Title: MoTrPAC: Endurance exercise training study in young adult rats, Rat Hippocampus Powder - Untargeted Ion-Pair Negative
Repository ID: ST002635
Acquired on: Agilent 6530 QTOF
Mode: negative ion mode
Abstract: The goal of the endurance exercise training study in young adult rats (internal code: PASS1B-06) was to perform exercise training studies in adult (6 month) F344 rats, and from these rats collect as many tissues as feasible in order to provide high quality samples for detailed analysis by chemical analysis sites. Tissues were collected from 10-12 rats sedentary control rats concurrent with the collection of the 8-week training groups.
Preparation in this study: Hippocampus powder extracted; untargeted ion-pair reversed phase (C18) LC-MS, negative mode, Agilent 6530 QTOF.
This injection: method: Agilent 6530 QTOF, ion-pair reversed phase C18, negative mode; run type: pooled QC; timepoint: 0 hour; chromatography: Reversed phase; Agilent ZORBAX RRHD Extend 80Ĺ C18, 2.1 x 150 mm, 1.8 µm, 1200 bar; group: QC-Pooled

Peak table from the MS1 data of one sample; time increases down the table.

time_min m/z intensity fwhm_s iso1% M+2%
15.99 842.487 1.3e3 39 - -
16.00 1095.217 5.4e3 13 43 16
16.00 1193.694 5.1e3 7 50 22
16.00 465.322 4.6e3 8 45 -
16.00 1180.195 4.0e3 13 - -
16.00 568.365 3.3e3 6 - -
16.00 746.384 3.1e3 7 45 -
16.00 647.291 2.6e3 7 - -
16.00 1088.650 2.4e3 6 67 -
16.00 834.335 2.1e3 10 52 -
16.00 831.360 2.0e3 11 - -
16.00 789.442 1.5e3 5 66 -
16.02 752.333 3.9e3 9 38 -
16.02 661.540 3.5e3 4 - -
16.02 1105.740 2.9e3 7 66 26
16.02 837.310 2.8e3 11 37 -
16.02 355.266 2.7e3 6 - -
16.02 758.533 2.1e3 5 - -
16.02 568.360 1.7e3 12 - -
16.02 916.336 1.4e3 9 - -
16.04 749.358 3.9e3 10 52 -
16.04 510.166 1.9e3 9 - -
16.04 898.509 1.6e3 51 - -
16.04 1033.530 1.3e3 7 - -
16.04 1007.264 1.3e3 11 - -
16.05 423.217 5.0e3 9 - -
16.05 583.469 4.7e3 7 31 -
16.05 589.195 4.3e3 10 23 -
16.05 945.577 4.0e3 8 72 -
16.05 1056.817 2.7e3 6 61 -
16.05 942.602 2.7e3 7 59 -
16.05 948.551 2.7e3 9 73 40
16.05 923.865 2.1e3 9 68 40
16.05 1181.198 1.7e3 14 - -
16.05 828.384 1.5e3 7 - -
16.07 697.460 5.0e3 8 39 -
16.07 506.325 4.1e3 8 43 -
16.07 583.245 3.8e3 9 33 -
16.07 508.340 3.3e3 10 - -
16.07 1030.554 1.9e3 6 61 -
16.07 1138.821 1.8e3 5 60 -
16.07 922.288 1.8e3 10 - -
16.07 703.411 1.8e3 8 53 -
16.07 1027.577 1.7e3 6 61 -
16.07 665.248 1.6e3 10 - -
16.07 896.653 1.5e3 5 - -
16.07 674.173 1.4e3 10 - -
16.07 1141.797 1.4e3 4 - -
16.07 405.223 1.4e3 7 - -
16.09 586.220 5.5e3 9 - -
16.09 700.435 5.4e3 7 48 -
16.09 507.191 5.4e3 9 26 -
16.09 893.679 4.0e3 7 68 17
16.09 437.144 3.4e3 7 - -
16.09 782.439 2.3e3 7 - -
16.09 595.540 1.6e3 6 - -
16.09 978.658 1.5e3 4 - -
16.09 323.221 1.4e3 9 - -
16.09 253.216 1.3e3 12 - -
16.09 506.421 1.2e3 8 - -
16.10 592.170 2.4e3 9 - -
16.10 671.197 2.1e3 9 - -
16.10 668.223 2.0e3 9 - -
16.10 785.418 1.6e3 7 - -
16.10 630.386 1.5e3 5 - -
16.10 779.463 1.3e3 7 64 -
16.12 590.347 2.3e3 7 - -
16.12 866.299 1.3e3 8 - -
16.14 837.692 2.3e3 4 - -
16.14 951.278 1.2e3 6 - -
16.15 644.449 5.3e3 4 42 -
16.15 609.486 2.4e3 5 - -
16.15 723.476 2.0e3 4 - -
16.15 726.453 2.0e3 4 - -
16.15 610.489 1.6e3 4 - -
16.15 732.451 1.6e3 11 - -
16.17 889.588 2.9e3 13 46 -
16.17 863.709 2.6e3 6 80 -
16.17 830.626 1.9e3 7 - -
16.17 1027.858 1.4e3 9 61 83
16.17 971.591 1.3e3 10 - -
16.19 615.210 4.8e3 10 24 -
16.19 717.505 3.4e3 6 49 -
16.19 498.245 2.7e3 8 - -
16.19 886.613 2.4e3 7 - -
16.19 691.265 1.6e3 10 53 -
16.19 802.484 1.4e3 13 - -
16.19 532.437 1.4e3 7 - -
16.19 905.555 1.3e3 17 44 -
16.20 749.492 6.1e3 7 42 15
16.20 463.160 4.9e3 8 25 38
16.20 611.544 4.8e3 10 48 -
16.20 971.727 4.0e3 7 54 24
16.20 536.182 3.3e3 10 - -
16.20 720.481 2.7e3 6 49 -
16.20 939.740 2.7e3 6 62 -
16.20 697.213 2.0e3 9 - -
16.20 823.613 1.8e3 47 - -
16.20 703.162 1.7e3 9 - -
16.20 535.411 1.7e3 10 40 -
16.20 604.364 1.5e3 17 - -
16.20 1053.727 1.3e3 5 73 -
16.20 1056.702 1.3e3 6 74 -
16.22 609.261 5.0e3 8 23 -
16.22 612.236 4.8e3 9 38 -
16.22 755.445 2.9e3 8 48 -
16.22 837.447 2.4e3 7 55 -
16.22 949.881 2.2e3 10 91 -
16.22 700.187 2.0e3 10 - -
16.22 349.236 1.8e3 8 - -
16.22 922.424 1.2e3 6 - -
16.24 618.185 3.1e3 9 25 -
16.24 834.474 2.6e3 7 - -
16.24 694.240 2.4e3 9 - -
16.24 974.702 2.2e3 6 54 -
16.24 831.497 1.6e3 8 - -
16.25 447.263 1.2e3 9 - -
16.27 621.159 1.7e3 10 - -
16.27 352.247 1.4e3 20 - -
16.27 768.550 1.3e3 6 - -
16.29 634.270 3.6e3 8 38 -
16.29 297.153 3.6e3 43 - -
16.29 804.225 2.3e3 9 54 -
16.30 1059.157 1.9e3 7 - -
16.30 578.351 1.9e3 6 - -
16.30 418.300 1.7e3 6 - -
16.30 933.539 1.7e3 27 - -
16.30 576.373 1.4e3 19 - -
16.32 435.288 4.8e3 7 19 -
16.32 546.318 3.2e3 8 35 -
16.32 719.247 3.0e3 8 35 -
16.32 889.202 3.0e3 7 - -
16.32 974.179 2.2e3 7 - -
16.34 269.249 3.6e3 10 26 -
16.34 1144.133 1.3e3 10 - -
16.34 932.527 1.3e3 18 - -
16.35 884.526 1.4e3 14 - -
16.37 225.994 1.6e3 49 - -
16.37 490.333 1.3e3 9 - -
16.39 810.493 1.4e3 46 - -
16.39 1060.006 1.4e3 8 81 -
16.40 444.316 3.2e3 9 35 -
16.40 1049.011 2.5e3 9 89 -
16.40 492.320 2.2e3 14 40 -
16.40 569.359 1.7e3 13 - -
16.42 604.366 3.0e3 7 35 -
16.42 544.281 2.5e3 85 - -
16.42 399.323 1.8e3 23 - -
16.44 889.525 2.8e3 15 - -
16.44 443.248 2.2e3 9 48 -
16.44 826.490 2.1e3 27 - -
16.44 886.560 1.5e3 21 - -
16.45 467.288 2.1e3 11 - -
16.45 828.504 1.6e3 20 - -
16.45 445.369 1.5e3 8 - -
16.47 389.267 3.2e3 8 23 -
16.47 392.242 2.9e3 8 36 -
16.47 931.528 2.0e3 26 - -
16.47 913.582 2.0e3 9 77 -
16.47 474.246 1.3e3 8 - -
16.47 856.534 1.3e3 13 - -
16.49 390.001 4.3e3 51 - -
16.49 593.021 2.2e3 40 - -
16.49 890.525 1.5e3 19 - -
16.49 496.315 1.3e3 11 - -
16.50 436.228 1.4e3 7 - -
16.52 861.503 3.1e3 5 42 -
16.52 351.252 3.0e3 10 - -
16.52 1094.015 2.6e3 11 102 -
16.52 580.345 2.1e3 6 - -
16.52 357.280 1.9e3 7 - -
16.52 747.564 1.9e3 6 - -
16.52 832.530 1.3e3 23 - -
16.54 571.854 5.7e3 87 - -
16.54 1083.025 5.0e3 10 94 -
16.54 1115.499 4.4e3 10 111 -
16.54 354.226 2.7e3 7 - -
16.54 1157.988 2.6e3 10 104 -
16.54 393.170 1.3e3 8 - -
16.55 474.978 4.0e3 49 - -
16.55 868.562 1.8e3 21 - -
16.55 880.501 1.7e3 13 80 -
16.55 433.256 1.3e3 8 - -
16.55 830.518 1.2e3 23 - -
16.57 938.580 1.7e3 5 - -
16.57 937.576 1.5e3 11 - -
16.57 876.546 1.2e3 16 - -
16.59 854.518 1.5e3 45 - -
16.60 486.876 4.7e3 52 - -
16.62 472.004 5.0e3 79 - -
16.62 401.899 3.5e3 56 - -
16.62 431.989 1.3e3 30 - -
16.62 748.486 1.3e3 12 - -
16.64 1166.696 5.7e3 60 - -
16.64 469.029 4.8e3 80 - -
16.64 459.328 3.0e3 6 - -
16.64 824.602 1.6e3 32 - -
16.65 295.264 2.5e3 7 - -
16.65 572.311 1.4e3 8 - -
16.67 598.969 2.6e3 29 - -
